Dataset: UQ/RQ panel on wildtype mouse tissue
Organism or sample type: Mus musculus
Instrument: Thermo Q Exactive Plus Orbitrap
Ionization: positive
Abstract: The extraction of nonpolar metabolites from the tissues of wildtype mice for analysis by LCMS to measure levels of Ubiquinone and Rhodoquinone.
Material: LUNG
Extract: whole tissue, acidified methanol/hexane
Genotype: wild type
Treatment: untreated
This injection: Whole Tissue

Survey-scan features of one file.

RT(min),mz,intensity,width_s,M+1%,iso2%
5.70,906.657,4.4e4,4,-,-
5.70,866.706,4.1e4,6,-,-
5.70,859.705,4.0e4,12,-,-
5.70,924.631,3.9e4,23,-,-
5.70,818.591,3.8e4,43,-,-
5.70,815.542,3.0e4,11,-,-
5.70,657.511,3.0e4,25,-,-
5.70,804.598,2.9e4,50,-,-
5.70,851.576,2.8e4,4,-,-
5.70,700.412,2.8e4,15,-,-
5.70,661.437,2.7e4,7,-,-
5.70,751.487,2.7e4,5,-,-
5.70,789.530,2.6e4,14,-,-
5.70,636.417,2.4e4,18,-,-
5.70,823.566,2.4e4,10,-,-
5.70,719.470,2.4e4,5,-,-
5.70,805.565,2.4e4,7,-,-
5.70,711.428,2.3e4,6,-,-
5.71,644.493,3.1e4,63,-,-
5.71,750.528,2.9e4,20,-,-
5.71,705.499,2.4e4,10,-,-
5.72,845.618,4.1e4,14,-,-
5.72,758.592,3.8e4,14,-,-
5.72,790.551,2.6e4,10,-,-
5.73,666.450,2.5e4,23,-,-
5.74,918.677,6.0e4,8,-,-
5.74,900.702,5.9e4,7,-,-
5.74,671.472,3.5e4,3,-,-
5.74,782.585,2.9e4,6,-,-
5.74,821.585,2.5e4,8,-,-
5.75,785.585,3.2e4,9,-,-
5.77,647.473,5.3e4,6,47,-
5.78,821.600,2.6e4,7,-,-
5.78,833.437,2.5e4,11,-,-
5.78,977.712,2.4e4,4,72,-
5.79,983.670,2.9e4,13,-,-
5.79,973.737,2.6e4,4,-,-
5.79,746.551,2.5e4,17,-,-
5.79,784.595,2.5e4,47,-,-
5.79,633.433,2.4e4,8,-,-
